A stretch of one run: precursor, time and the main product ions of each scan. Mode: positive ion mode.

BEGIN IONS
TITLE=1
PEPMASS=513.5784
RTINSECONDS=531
132.981 711
200.949 644
226.958 694
270.992 610
278.901 678
307.894 610
308.960 999
309.989 559
311.996 559
332.917 644
344.415 593
362.914 508
381.285 559
386.777 508
401.113 644
426.214 542
429.437 525
465.227 610
496.234 796
502.098 644
503.458 576
507.978 610
510.573 491
511.295 559
511.342 728
511.392 914
511.707 610
511.808 525
END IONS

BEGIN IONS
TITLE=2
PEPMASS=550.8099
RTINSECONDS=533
129.983 263
134.018 222
171.134 245
216.862 222
224.023 245
243.943 216
264.973 257
280.256 409
295.895 228
298.017 216
298.247 245
298.309 333
298.343 999
342.219 368
343.018 298
346.869 222
373.887 356
378.116 216
430.845 245
437.420 228
465.245 269
474.172 234
514.241 210
518.360 298
520.323 210
531.654 292
548.384 245
548.798 280
END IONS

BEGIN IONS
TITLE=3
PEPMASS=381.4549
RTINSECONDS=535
156.888 295
222.160 639
240.923 999
243.928 737
264.938 295
310.996 590
312.989 557
342.875 737
379.197 623
END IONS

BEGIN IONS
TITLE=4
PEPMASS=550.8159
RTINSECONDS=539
107.964 210
136.002 155
200.049 117
202.992 172
226.249 134
227.204 179
240.815 138
280.910 117
294.098 141
297.352 213
298.344 999
299.374 127
329.064 152
336.655 141
356.824 127
411.904 121
424.301 145
430.046 138
436.902 158
439.898 114
445.092 121
481.260 172
509.368 186
509.979 183
527.929 172
540.498 138
548.402 141
548.885 121
END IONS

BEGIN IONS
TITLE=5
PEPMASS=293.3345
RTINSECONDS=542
91.967 137
112.107 220
115.051 192
142.112 274
158.969 242
160.132 999
161.131 258
176.193 44
209.106 324
227.948 170
250.102 230
273.205 263
291.147 220
291.187 192
END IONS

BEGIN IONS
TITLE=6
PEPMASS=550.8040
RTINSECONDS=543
162.805 228
194.084 179
216.061 223
226.952 597
243.931 165
267.146 213
287.853 175
296.333 170
298.344 999
299.351 471
324.363 209
344.949 204
359.434 218
381.017 189
414.950 320
441.765 179
464.916 233
467.245 262
498.895 184
503.238 213
505.141 165
505.226 189
511.165 204
514.983 194
516.366 296
520.311 175
526.612 179
548.401 194
END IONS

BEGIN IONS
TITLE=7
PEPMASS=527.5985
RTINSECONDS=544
132.984 300
135.004 252
184.882 252
186.104 210
189.874 419
215.020 252
226.955 238
247.737 175
270.964 203
284.899 161
306.883 258
314.043 210
320.860 370
322.981 210
326.937 84
332.933 217
348.940 119
381.316 335
456.039 203
463.231 272
483.246 258
487.481 314
491.288 105
494.350 405
525.133 377
525.224 210
525.288 999
525.402 126
END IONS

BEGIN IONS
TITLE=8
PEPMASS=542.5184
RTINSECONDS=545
134.997 935
184.891 512
199.112 858
226.946 602
227.129 423
229.881 551
270.976 615
309.990 461
311.158 525
331.106 627
376.961 461
405.935 487
406.956 768
423.415 487
455.160 512
471.888 512
472.881 461
474.945 576
496.843 999
509.767 615
518.293 666
539.410 436
540.337 525
END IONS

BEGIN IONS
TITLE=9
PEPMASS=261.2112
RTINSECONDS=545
132.986 562
134.999 291
177.082 729
207.117 343
259.076 999
259.100 916
259.157 416
END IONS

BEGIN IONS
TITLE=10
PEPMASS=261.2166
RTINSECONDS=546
202.108 679
259.006 584
259.085 660
259.094 509
259.123 999
END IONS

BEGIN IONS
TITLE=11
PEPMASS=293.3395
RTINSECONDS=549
127.099 147
158.962 487
160.092 46
160.131 999
160.162 74
161.135 129
162.199 98
184.898 132
195.070 113
196.150 64
226.033 123
226.952 236
232.086 89
251.217 144
263.929 104
273.212 230
274.227 129
276.230 132
291.126 74
END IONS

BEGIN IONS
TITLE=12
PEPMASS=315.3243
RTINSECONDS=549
105.087 500
197.934 555
200.983 758
212.992 518
231.102 925
245.104 444
259.019 481
267.832 185
275.143 999
313.197 796
313.271 814
313.310 684
END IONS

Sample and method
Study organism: Homo sapiens
Instrument: maXis
Study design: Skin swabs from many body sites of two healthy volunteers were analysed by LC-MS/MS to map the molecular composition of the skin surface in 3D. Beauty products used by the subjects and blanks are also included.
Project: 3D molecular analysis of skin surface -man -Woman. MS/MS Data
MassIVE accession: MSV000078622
